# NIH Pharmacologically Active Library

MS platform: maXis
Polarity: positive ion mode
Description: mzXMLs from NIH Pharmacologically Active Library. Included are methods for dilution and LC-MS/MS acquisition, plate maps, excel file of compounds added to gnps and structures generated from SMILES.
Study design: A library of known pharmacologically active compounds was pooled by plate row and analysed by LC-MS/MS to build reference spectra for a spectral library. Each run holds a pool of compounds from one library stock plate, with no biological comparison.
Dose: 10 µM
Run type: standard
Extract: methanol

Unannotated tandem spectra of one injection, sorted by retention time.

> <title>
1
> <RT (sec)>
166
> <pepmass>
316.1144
#m/z	Relative intensity
96.8745	32
105.0445	52
134.9527	45
154.0126	40
166.0306	47
176.0883	47
199.0968	47
212.1383	51
216.1226	36
222.9139	34
260.0547	100
261.0508	40
272.0894	43
278.9945	49

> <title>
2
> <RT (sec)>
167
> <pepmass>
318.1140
#m/z	Relative intensity
115.0389	92
116.1088	73
126.0142	49
135.1146	57
142.0236	49
144.9991	60
145.1048	49
196.0780	51
204.0789	61
217.0219	50
218.0405	54
234.0447	51
260.0560	100
316.2635	51

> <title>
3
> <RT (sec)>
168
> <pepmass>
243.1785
#m/z	Relative intensity
52.9597	26
56.0392	21
99.0434	30
101.0232	23
102.0904	94
103.0932	31
120.0777	46
121.0853	25
123.1169	79
145.0487	38
145.8538	32
168.9207	26
202.1032	100
203.1125	25

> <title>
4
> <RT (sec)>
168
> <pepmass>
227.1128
#m/z	Relative intensity
79.0405	11
101.9505	12
104.0473	20
106.0625	72
113.9379	11
114.0881	31
119.0700	12
120.0819	100
120.9502	17
121.0612	13
121.0875	70
122.0839	16
138.9591	14
153.0976	5

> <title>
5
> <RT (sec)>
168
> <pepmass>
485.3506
#m/z	Relative intensity
102.0919	79
103.0961	53
136.0719	37
178.9924	41
184.1695	42
203.1190	45
260.9126	58
264.2896	48
360.6605	38
385.2811	37
386.2661	36
387.2722	39
433.9456	40
485.3569	100

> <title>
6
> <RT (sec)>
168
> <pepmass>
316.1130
#m/z	Relative intensity
114.0101	35
151.0604	40
154.0720	52
159.0377	48
159.0753	34
161.0975	34
163.1122	43
216.1155	77
224.9034	50
238.1152	37
260.0573	100
263.0518	37
287.1148	39
297.9019	38

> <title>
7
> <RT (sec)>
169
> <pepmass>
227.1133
#m/z	Relative intensity
56.0750	5
79.0565	5
93.0536	7
104.0493	8
106.0652	50
107.0694	10
110.9997	4
114.0918	12
114.9493	5
115.9631	4
120.0807	100
120.9524	5
121.0863	30
122.0884	10

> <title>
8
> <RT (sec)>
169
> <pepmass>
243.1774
#m/z	Relative intensity
63.9915	46
93.0786	57
102.0906	100
120.9102	41
123.1176	51
128.1007	36
130.0954	35
139.0014	46
145.0449	59
152.9303	33
160.9107	36
162.9877	39
179.0537	35
203.1020	31

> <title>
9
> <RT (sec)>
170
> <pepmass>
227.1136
#m/z	Relative intensity
93.0574	4
106.0650	40
107.0691	5
120.0805	100
121.0866	37

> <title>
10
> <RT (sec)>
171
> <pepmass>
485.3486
#m/z	Relative intensity
79.0104	25
102.0898	43
123.1178	52
128.1061	23
128.1300	20
129.1029	22
130.8911	20
251.9756	23
302.1995	24
303.1980	27
305.8765	23
424.3017	21
425.2739	24
485.3527	100

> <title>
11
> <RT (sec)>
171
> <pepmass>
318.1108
#m/z	Relative intensity
47.0028	42
105.0791	46
116.1088	47
119.0821	52
123.0755	47
142.0307	100
151.0995	43
159.0626	54
161.0394	46
169.0190	44
197.0826	44
216.1152	50
258.0879	54
260.0571	75

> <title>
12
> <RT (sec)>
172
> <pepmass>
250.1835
#m/z	Relative intensity
102.0892	34
116.1054	99
123.1123	100
125.0152	38
127.0396	35
136.0748	44
140.1464	40
142.1184	32
145.0489	55
156.0945	39
202.1090	92
203.1084	41
216.9426	39
234.9559	36

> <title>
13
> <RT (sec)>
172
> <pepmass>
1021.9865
#m/z	Relative intensity
133.9787	36
448.1022	31
539.8480	39
558.7540	27
607.6757	32
611.6959	27
632.0754	23
670.7553	27
713.1116	34
718.9650	24
792.3306	28
838.6149	25
943.9920	100
945.0198	26

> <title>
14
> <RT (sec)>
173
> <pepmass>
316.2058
#m/z	Relative intensity
95.0708	29
99.0450	100
102.0917	41
104.0634	26
115.0047	28
115.0376	39
122.0926	27
123.1130	49
159.0635	75
178.0721	26
196.0723	28
216.1255	73
233.0530	27
260.0577	38

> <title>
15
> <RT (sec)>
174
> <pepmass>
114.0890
#m/z	Relative intensity
93.0535	33
104.0431	27
106.0636	100

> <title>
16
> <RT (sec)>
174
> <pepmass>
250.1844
#m/z	Relative intensity
93.0689	38
95.0882	38
116.1015	100
116.1259	51
123.1154	48
136.0811	37
142.1244	33
145.0506	33
153.0581	34
162.0791	47
180.9173	39
202.1019	77
203.1132	42
228.1115	33

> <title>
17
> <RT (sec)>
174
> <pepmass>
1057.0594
#m/z	Relative intensity
131.0095	27
136.0719	34
138.9965	31
139.0458	28
423.7195	39
450.8619	36
747.6647	28
758.3150	38
789.5988	43
814.5982	31
943.9847	100
944.9699	31
945.0122	83
1021.9468	28

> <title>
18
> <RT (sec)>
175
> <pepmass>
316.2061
#m/z	Relative intensity
71.9129	21
98.0987	20
103.0547	22
105.0709	27
115.0379	23
116.1083	100
117.1107	21
120.0820	24
123.1144	45
142.1210	31
154.0138	27
188.0349	23
260.0033	21
260.0585	36

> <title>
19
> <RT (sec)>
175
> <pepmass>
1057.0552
#m/z	Relative intensity
66.9497	17
76.0417	21
133.9740	21
136.0737	85
352.3473	18
404.9342	18
659.9172	19
660.7765	19
758.6655	18
880.9766	19
943.9844	100
945.0006	22
946.0083	22
946.9819	20

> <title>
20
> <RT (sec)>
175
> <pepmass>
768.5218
#m/z	Relative intensity
102.0851	69
133.9901	78
166.1613	65
184.1495	76
202.1042	100
302.2047	62
430.9030	69
467.3399	75
468.3515	91
469.3773	65
496.9326	85
568.7963	82
668.4888	71
754.2423	73

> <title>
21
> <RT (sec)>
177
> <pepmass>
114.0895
#m/z	Relative intensity
91.0503	30
104.0533	54
104.1426	6
105.0559	30
105.9890	17
106.0676	100
114.0858	47

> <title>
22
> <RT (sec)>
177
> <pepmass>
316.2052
#m/z	Relative intensity
102.0924	100
119.0960	37
120.0951	34
123.1156	41
124.1221	37
156.0223	36
184.1655	36
195.9302	38
198.0869	33
260.0569	44
260.0869	33
273.8914	33
287.0977	37
300.0906	58

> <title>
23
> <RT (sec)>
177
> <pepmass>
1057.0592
#m/z	Relative intensity
103.9782	42
114.1057	34
136.0068	26
136.0738	68
156.0721	22
175.0386	28
363.1744	25
383.1585	21
405.9082	34
614.2040	27
812.2084	20
943.9871	100
945.0019	29
1039.9688	23

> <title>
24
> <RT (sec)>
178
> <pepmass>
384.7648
#m/z	Relative intensity
48.0525	36
102.0898	100
123.1170	28
142.9810	23
170.0218	25
185.1720	25
202.1046	21
203.1727	29
215.0412	33
269.8384	24
287.0403	27
307.1796	23
327.1514	26
347.9786	21

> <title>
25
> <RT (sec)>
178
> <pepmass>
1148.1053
#m/z	Relative intensity
224.9719	11
227.1184	100
228.1143	23
229.1317	11
275.1181	16
405.8360	17
639.1909	17
745.9459	14
778.3581	13
800.7115	12
829.5784	19
922.0180	15
930.2012	12
945.9963	14

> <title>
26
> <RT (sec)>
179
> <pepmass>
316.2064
#m/z	Relative intensity
48.0263	8
57.0269	9
84.0236	8
101.9785	9
102.0912	100
115.0372	8
123.1156	19
124.1175	18
126.0119	8
128.1070	18
182.0595	8
184.1694	11
202.1058	10
260.0554	14

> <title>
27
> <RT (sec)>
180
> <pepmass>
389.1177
#m/z	Relative intensity
100.0004	13
102.0891	18
120.9648	24
135.0435	100
136.0449	21
149.0233	31
185.1730	22
228.1294	15
258.9997	14
265.9969	19
284.1945	17
285.1785	24
327.0217	15
387.2130	16

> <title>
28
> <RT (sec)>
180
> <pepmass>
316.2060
#m/z	Relative intensity
102.0911	100
106.0668	16
107.0716	19
108.0935	16
119.0814	31
123.1167	35
128.1060	26
129.1140	16
131.0755	16
185.1746	17
220.9655	18
260.0562	39
262.0496	19
278.9030	16

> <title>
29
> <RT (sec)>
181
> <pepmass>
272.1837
#m/z	Relative intensity
91.0522	55
103.0971	54
116.1087	47
119.0872	46
123.1141	100
128.1028	46
138.9659	52
145.0494	78
146.0508	51
165.0675	45
170.0943	44
171.1030	46
210.0559	50
221.0868	55

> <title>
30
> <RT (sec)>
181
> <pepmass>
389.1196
#m/z	Relative intensity
116.1029	37
123.1198	54
124.1220	33
135.0435	100
136.0531	26
145.0553	31
149.0244	66
167.8176	44
202.1192	36
221.9222	24
270.8789	29
296.8684	33
309.2305	31
342.2141	32

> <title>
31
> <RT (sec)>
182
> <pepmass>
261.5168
#m/z	Relative intensity
101.0220	17
102.0288	14
102.0911	100
116.1053	62
123.1153	54
124.1174	35
139.0692	14
142.1230	14
145.0463	47
162.0892	14
193.1319	15
196.1587	14
202.1060	32
226.1706	15

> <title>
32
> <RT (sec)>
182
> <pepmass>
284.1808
#m/z	Relative intensity
73.0414	35
100.1357	29
123.1166	59
127.0395	33
127.0575	33
143.0000	31
145.0503	100
147.0532	37
156.9834	32
162.0740	32
202.1076	44
218.8964	31
245.1504	35
269.9103	29

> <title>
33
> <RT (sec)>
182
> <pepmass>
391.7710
#m/z	Relative intensity
102.1173	35
105.0301	25
107.9777	25
116.1064	78
128.1051	30
135.0428	100
202.1048	54
241.1436	35
256.1631	26
272.0826	28
284.1811	59
284.8492	30
309.2201	28
339.8801	34

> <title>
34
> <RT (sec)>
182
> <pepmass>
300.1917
#m/z	Relative intensity
44.9501	35
99.0446	61
102.0917	41
115.0655	57
123.1219	62
126.0536	90
143.0939	56
145.0485	82
165.1031	31
202.1072	100
216.1185	72
224.2082	36
227.1391	47
245.1494	66

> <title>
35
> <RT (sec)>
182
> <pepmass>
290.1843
#m/z	Relative intensity
69.0671	19
95.0824	16
101.0260	18
102.0895	41
115.0687	19
123.1157	29
124.1177	16
141.9902	16
143.0881	20
145.0490	33
202.1075	100
233.1015	15
284.1912	22
286.8953	14

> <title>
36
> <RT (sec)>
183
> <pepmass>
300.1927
#m/z	Relative intensity
99.0439	49
115.0382	14
116.1062	54
123.1162	61
143.0926	93
144.0636	19
145.0500	100
159.0647	43
162.0765	37
202.1071	84
203.1103	19
216.1219	49
227.1392	21
245.1508	14

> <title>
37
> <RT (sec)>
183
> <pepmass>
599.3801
#m/z	Relative intensity
83.9069	34
115.0410	25
116.1091	21
184.1658	43
189.8296	28
202.1105	24
202.1385	26
203.1160	23
216.1210	84
368.2787	21
472.8031	28
548.8615	23
567.3400	32
599.3854	100

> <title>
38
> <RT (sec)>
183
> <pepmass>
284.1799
#m/z	Relative intensity
83.0812	25
99.0413	39
115.0687	20
123.1130	38
124.1221	23
140.1440	22
143.0990	38
145.0040	22
145.0474	100
146.0547	32
146.9012	20
202.1080	42
227.1369	23
228.1245	31

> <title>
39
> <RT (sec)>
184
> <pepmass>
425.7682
#m/z	Relative intensity
117.0177	30
123.1162	42
145.0495	77
162.0773	48
195.2176	31
202.1052	100
203.1156	33
284.0704	28
284.1877	36
285.1796	52
298.1938	32
299.9216	31
384.7361	37
408.3016	28

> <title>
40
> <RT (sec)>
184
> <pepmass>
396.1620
#m/z	Relative intensity
134.9318	37
146.0226	74
146.0556	33
147.0254	58
179.0481	37
189.0641	100
190.0708	39
241.1467	37
243.8557	33
273.0356	30
274.9233	36
297.8810	39
322.0128	39
393.2144	35

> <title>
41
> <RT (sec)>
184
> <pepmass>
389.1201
#m/z	Relative intensity
64.9904	23
105.0301	25
112.0695	25
116.1075	27
135.0441	100
136.0456	40
137.0416	29
149.0180	21
166.1588	30
185.1286	22
216.0581	21
224.9987	19
247.1458	21
370.3212	21

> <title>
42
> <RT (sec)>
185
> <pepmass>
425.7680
#m/z	Relative intensity
102.0891	21
123.1178	73
143.0929	22
156.0964	21
184.1328	32
202.1082	100
203.1055	35
245.1427	24
265.1605	24
284.1902	40
284.6859	31
285.1892	39
324.2159	29
367.2621	27

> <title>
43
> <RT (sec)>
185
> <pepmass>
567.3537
#m/z	Relative intensity
101.9524	37
112.8674	34
133.1367	36
145.0445	72
162.0740	38
166.1562	33
202.1052	100
221.8037	30
257.8479	37
284.1912	40
288.8607	41
324.1988	31
347.4107	45
485.2758	56

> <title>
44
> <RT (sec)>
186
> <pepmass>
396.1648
#m/z	Relative intensity
102.0891	19
143.0595	13
146.0227	59
147.0218	15
148.0299	21
189.0647	100
190.0628	20
197.0405	14
217.0246	27
268.9204	17
283.1553	23
308.1605	18
318.9023	15
396.1667	14

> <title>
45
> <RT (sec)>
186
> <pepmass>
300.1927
#m/z	Relative intensity
95.0837	11
99.0441	33
101.0195	14
102.0911	100
103.0851	14
123.1169	60
126.0567	15
145.0500	68
159.0638	40
202.1054	98
203.1066	14
204.1109	14
216.1246	37
242.1409	15

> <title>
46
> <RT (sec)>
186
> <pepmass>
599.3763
#m/z	Relative intensity
102.0920	100
103.0931	27
123.1168	48
128.1029	30
159.0677	45
161.0216	29
184.1604	28
202.1035	38
216.1234	27
298.2007	63
302.1934	33
366.8973	28
386.2637	34
416.2187	46

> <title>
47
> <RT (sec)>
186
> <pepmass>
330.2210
#m/z	Relative intensity
55.9900	30
115.0431	33
116.1056	90
117.1082	20
123.1183	100
137.0254	27
146.1158	29
155.1261	22
167.0863	27
191.8561	9
198.8805	21
205.9083	24
205.9483	25
258.0941	24

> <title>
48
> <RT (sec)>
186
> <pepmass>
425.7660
#m/z	Relative intensity
123.1140	46
143.0878	34
145.0517	36
146.0485	30
164.0285	32
171.1240	29
184.1331	55
188.0923	28
202.1062	100
225.1571	29
245.1470	41
284.1815	62
285.1822	72
367.2436	31

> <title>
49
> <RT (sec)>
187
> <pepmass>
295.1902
#m/z	Relative intensity
68.9266	40
102.0925	64
110.1005	41
110.9765	37
143.0905	70
145.0525	58
159.0612	48
169.1003	51
202.1046	100
212.9448	35
216.1221	75
227.1313	42
245.1512	50
284.1846	35

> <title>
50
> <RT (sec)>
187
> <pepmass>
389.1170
#m/z	Relative intensity
116.1130	21
135.0434	100
145.0184	15
149.0259	17
166.1485	10
167.9931	16
243.1600	16
311.3659	15
331.2140	12
350.2285	9
384.7926	11

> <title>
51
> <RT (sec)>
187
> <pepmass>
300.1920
#m/z	Relative intensity
99.0441	20
102.0929	54
123.1146	72
128.1064	26
135.9163	21
145.0485	100
159.0632	42
193.1375	21
202.1069	74
203.1034	18
216.1202	27
229.1227	20
246.1379	22
273.0653	19

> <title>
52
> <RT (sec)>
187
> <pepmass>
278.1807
#m/z	Relative intensity
99.0485	34
100.9421	28
116.0788	30
123.1157	100
126.0499	29
130.8911	31
145.0504	38
167.9158	28
202.1075	79
216.1225	36
218.1315	31
229.1317	29
240.8996	32
258.1677	32

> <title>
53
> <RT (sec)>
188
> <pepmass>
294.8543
#m/z	Relative intensity
98.1086	23
99.0428	23
100.0502	18
102.0916	43
115.0368	24
115.0731	19
142.0828	21
143.0918	32
145.0446	30
159.0669	33
162.0800	18
169.0954	23
202.1069	100
245.1504	44

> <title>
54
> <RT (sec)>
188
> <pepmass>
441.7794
#m/z	Relative intensity
102.0892	38
138.1343	50
166.1563	37
196.0055	48
197.1413	46
202.1046	100
216.1209	44
227.1416	41
264.8463	45
283.9666	49
286.1913	40
328.2973	41
372.0662	40
406.3214	47

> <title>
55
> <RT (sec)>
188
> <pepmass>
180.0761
#m/z	Relative intensity
78.9680	18
100.9581	25
111.0793	26
128.0579	25
151.0529	27
152.0591	34
152.9991	27
153.0648	34
154.0657	26
178.0690	100

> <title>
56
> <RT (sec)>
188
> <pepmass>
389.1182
#m/z	Relative intensity
47.0110	10
65.0546	14
129.8321	8
135.0105	13
135.0448	100
136.0472	11
149.0270	11
173.0614	10
198.1486	16
202.9289	13
210.9195	11
275.1187	9
313.1386	13
359.2253	9

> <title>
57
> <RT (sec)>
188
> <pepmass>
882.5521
#m/z	Relative intensity
102.0899	100
202.1116	45
216.1195	59
286.1845	34
298.2133	29
299.2018	37
302.1907	29
367.9695	35
468.3561	43
499.3044	35
499.9056	40
571.9196	33
614.7074	29
852.6682	40

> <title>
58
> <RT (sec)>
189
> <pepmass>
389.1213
#m/z	Relative intensity
123.1131	19
135.0458	100
136.0427	23
146.1303	16
149.0270	24
158.0151	22
212.0078	26
238.8989	18
272.8746	25
275.2008	17
282.0380	17
282.8910	16
292.0529	20
356.1950	20

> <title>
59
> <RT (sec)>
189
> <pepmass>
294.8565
#m/z	Relative intensity
90.0125	33
95.0789	32
99.0421	39
102.0895	96
115.0602	35
123.1152	100
123.1351	30
144.0708	31
145.0483	62
184.1364	33
202.1085	80
216.1253	46
228.1206	60
284.1712	40

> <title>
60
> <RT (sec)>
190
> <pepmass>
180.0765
#m/z	Relative intensity
82.0918	30
97.9667	41
107.0861	39
140.9629	27
152.0600	38
152.9498	41
153.0582	40
165.0651	40
180.0777	100

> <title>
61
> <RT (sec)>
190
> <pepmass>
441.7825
#m/z	Relative intensity
102.0916	86
102.1314	49
102.9457	41
110.0956	42
116.0402	47
123.1148	78
202.1081	91
216.1190	100
217.1244	43
234.1817	53
284.1847	41
289.0403	50
335.2177	47
384.8591	47

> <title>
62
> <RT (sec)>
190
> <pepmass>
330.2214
#m/z	Relative intensity
95.0855	12
115.9951	13
116.1061	100
123.1174	33
126.0499	10
142.1209	35
145.0496	11
170.9625	10
196.9372	9
202.1066	12
261.1696	9
283.9496	10
289.0197	10
330.2257	11

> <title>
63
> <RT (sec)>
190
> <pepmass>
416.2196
#m/z	Relative intensity
99.0452	13
102.0936	9
115.0393	26
116.0379	9
123.1198	21
126.0556	9
145.0476	14
146.0484	10
158.8794	10
159.0640	45
216.1213	100
217.1212	10
242.1402	15
247.8785	9

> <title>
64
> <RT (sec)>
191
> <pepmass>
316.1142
#m/z	Relative intensity
92.0482	35
105.0688	46
107.0448	46
107.0695	45
141.0219	46
147.0677	45
154.0224	53
159.0626	38
197.0870	100
245.8864	40
260.0547	58
262.0565	45
293.8174	38
316.1183	50

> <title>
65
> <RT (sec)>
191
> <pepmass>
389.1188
#m/z	Relative intensity
102.0911	12
105.0342	13
123.1152	13
126.1482	13
134.9827	14
135.0437	100
136.0465	11
149.0229	13
162.9824	10
166.1639	11
250.8455	13
270.8987	12
284.8828	11
328.1529	15

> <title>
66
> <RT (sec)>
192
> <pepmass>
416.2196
#m/z	Relative intensity
98.9561	13
99.0425	23
102.0918	13
115.0343	24
140.1463	16
144.0707	13
145.0488	63
159.0632	49
162.0765	14
202.1064	100
203.1049	13
216.1204	41
318.9449	13
416.2224	23

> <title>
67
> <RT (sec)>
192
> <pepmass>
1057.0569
#m/z	Relative intensity
114.9214	27
136.0299	31
136.0710	93
141.9831	25
499.0245	31
696.0363	27
725.2598	30
736.6572	27
798.7244	32
816.7011	31
892.2667	31
939.9329	30
943.3410	34
944.0004	100

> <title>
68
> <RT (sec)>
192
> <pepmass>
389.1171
#m/z	Relative intensity
100.9800	18
134.9457	12
134.9896	15
135.0448	100
136.0487	17
145.0423	11
187.0237	12
209.0159	12
247.1301	12
253.1900	11
270.9740	10
288.9757	15
292.9991	13
330.3813	14

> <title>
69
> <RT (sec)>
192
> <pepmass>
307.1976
#m/z	Relative intensity
102.0925	20
115.0431	21
116.1056	69
123.1168	100
142.1255	23
145.0485	48
159.0631	20
184.1090	23
200.1448	20
202.1054	86
216.1242	56
218.1079	20
231.0669	22
254.9190	21

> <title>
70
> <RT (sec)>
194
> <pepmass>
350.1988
#m/z	Relative intensity
93.0555	25
99.0459	32
102.0922	39
107.0500	46
115.0389	23
116.0763	23
123.1150	23
143.0945	100
145.0510	38
147.0789	34
159.0660	26
202.1074	79
216.1223	51
222.1120	40

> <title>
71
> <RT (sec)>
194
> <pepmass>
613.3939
#m/z	Relative intensity
79.9509	19
116.0852	17
116.1066	100
123.1152	12
166.1614	13
216.1225	24
242.1385	12
298.1966	16
298.9298	17
299.2017	17
356.8940	16
422.3686	17
487.1623	15
591.5389	16

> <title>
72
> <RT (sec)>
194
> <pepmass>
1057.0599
#m/z	Relative intensity
134.9480	24
136.0690	18
324.0090	21
418.1699	21
534.8420	18
536.0441	21
566.6624	24
595.7871	24
610.7215	20
743.7025	26
816.2181	27
900.4070	19
943.9786	100
944.9890	22

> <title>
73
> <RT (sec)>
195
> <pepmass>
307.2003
#m/z	Relative intensity
102.0974	19
103.0810	21
110.1038	21
116.0637	23
116.1067	37
123.1180	39
128.1028	19
145.0505	85
159.0677	20
160.0658	21
172.1225	21
202.1049	100
216.1189	19
216.1360	45

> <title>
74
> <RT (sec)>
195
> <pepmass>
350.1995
#m/z	Relative intensity
104.0614	22
115.0345	21
116.0689	30
123.1150	24
126.0566	25
135.1076	24
140.1439	23
143.0880	22
145.0508	94
162.0842	24
202.1081	100
216.1173	39
239.0909	31
285.1785	23

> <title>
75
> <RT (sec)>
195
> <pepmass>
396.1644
#m/z	Relative intensity
50.9994	14
66.0958	13
108.8647	18
111.9957	17
136.0694	13
145.0375	13
146.0215	71
171.0484	13
189.0640	100
190.0683	38
190.1067	13
228.0392	13
229.0563	15
285.8881	15

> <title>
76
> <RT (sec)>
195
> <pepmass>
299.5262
#m/z	Relative intensity
48.0691	25
49.0622	22
81.8845	28
115.0666	24
116.1081	61
117.1146	34
123.1180	40
142.1237	23
145.0491	88
159.0639	100
202.1082	47
203.1131	24
216.1216	65
245.1534	29

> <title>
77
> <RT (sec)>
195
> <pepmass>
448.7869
#m/z	Relative intensity
116.1079	41
123.1156	40
124.1154	38
202.1050	100
216.1211	44
239.0895	40
241.1838	49
258.1643	42
271.1542	48
297.0708	45
298.2143	41
313.9067	38
341.7504	39
438.3804	42

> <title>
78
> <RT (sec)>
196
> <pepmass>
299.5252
#m/z	Relative intensity
67.8862	37
101.0249	38
115.0666	46
117.1103	32
123.1160	93
124.0511	49
127.0552	33
145.0483	54
159.0674	78
188.0922	46
202.1065	100
216.1187	52
237.1484	37
245.1441	37

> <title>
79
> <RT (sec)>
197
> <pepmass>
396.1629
#m/z	Relative intensity
102.0892	7
116.1067	7
146.0235	91
146.0498	7
147.0271	14
185.9312	11
189.0650	100
189.9258	8
190.0702	14
191.0686	7
202.1084	23
216.1226	10
227.1386	9
305.9078	7

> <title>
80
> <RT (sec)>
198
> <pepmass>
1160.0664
#m/z	Relative intensity
129.0079	16
235.0964	18
239.0880	100
239.1267	19
240.0913	17
241.0704	41
242.0782	18
502.3697	24
683.0543	16
801.0387	18
804.5916	19
822.7424	22
844.4874	18
889.5821	18

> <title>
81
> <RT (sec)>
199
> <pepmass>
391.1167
#m/z	Relative intensity
105.0322	10
123.1208	14
135.0425	100
136.0507	24
137.0488	17
149.0258	10
184.9447	11
189.0709	10
202.1105	18
221.1226	8
265.0052	8
285.1943	10
307.1379	8
324.2166	8

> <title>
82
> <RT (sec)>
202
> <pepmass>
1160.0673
#m/z	Relative intensity
107.0242	9
157.0956	8
234.1389	8
239.0126	16
239.0878	100
240.0992	11
241.0718	30
397.2291	10
418.1493	8
513.5163	9
644.7076	8
733.9208	9
840.9793	10
929.8002	10

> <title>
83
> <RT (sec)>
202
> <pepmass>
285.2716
#m/z	Relative intensity
101.9544	43
102.9315	31
124.1199	34
143.0928	100
145.0526	51
158.9145	24
168.9231	28
184.1039	36
187.9312	36
216.9454	26
221.9934	30
222.9344	22
271.0920	25
277.7223	41

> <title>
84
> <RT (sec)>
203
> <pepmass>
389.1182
#m/z	Relative intensity
70.9037	11
117.1059	11
123.0798	12
123.1173	8
135.0429	100
136.0486	17
137.0483	8
143.0928	9
156.0968	9
187.0780	8
202.1057	8
207.0464	8
246.1391	10
300.8148	8

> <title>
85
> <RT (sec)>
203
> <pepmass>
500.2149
#m/z	Relative intensity
91.0540	21
117.0661	70
131.0847	49
159.0749	24
163.0509	19
178.0968	19
197.1382	18
216.1209	36
309.1447	26
327.1552	100
328.1573	55
369.1666	28
455.1750	23
500.2208	23

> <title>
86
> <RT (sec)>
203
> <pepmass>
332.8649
#m/z	Relative intensity
95.0843	40
102.1172	52
123.1144	97
128.0690	39
128.9919	46
143.0928	77
145.0479	100
159.0627	45
170.9702	52
202.1030	38
216.1194	84
217.1173	38
227.1323	46
245.1451	56

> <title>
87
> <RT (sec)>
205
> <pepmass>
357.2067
#m/z	Relative intensity
95.0862	29
102.0888	35
103.9984	17
115.0371	34
123.1174	38
143.0940	28
145.0504	39
156.1022	16
159.0609	77
202.1093	62
216.1235	100
217.1282	16
242.1349	19
245.1521	22

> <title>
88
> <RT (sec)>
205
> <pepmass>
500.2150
#m/z	Relative intensity
84.9842	37
87.8614	33
117.0715	33
124.1176	31
159.0751	50
171.0666	28
177.0923	49
184.1333	37
241.1590	30
298.1936	33
309.1540	31
327.1519	100
328.1647	42
372.0198	29

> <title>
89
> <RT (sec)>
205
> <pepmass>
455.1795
#m/z	Relative intensity
150.1271	43
182.1535	48
206.0053	37
234.9161	51
239.0885	100
244.9415	52
295.9843	57
300.9496	47
320.8280	63
327.9004	56
341.2280	40
355.8717	43
364.0894	37
390.0538	46

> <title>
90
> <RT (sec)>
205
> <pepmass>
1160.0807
#m/z	Relative intensity
58.8907	10
82.0070	10
208.9036	7
210.2463	7
239.0901	100
240.0644	8
240.0936	20
240.1216	7
241.0706	20
377.1625	9
418.1664	8
557.7332	8
581.5314	7
647.3837	7

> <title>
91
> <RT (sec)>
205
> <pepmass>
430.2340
#m/z	Relative intensity
99.0459	78
123.1179	52
144.0673	27
156.0695	25
159.0655	33
167.1557	29
187.1080	35
216.1230	100
226.9105	35
232.9678	28
242.0407	27
314.2100	27
327.1692	26
333.8888	26
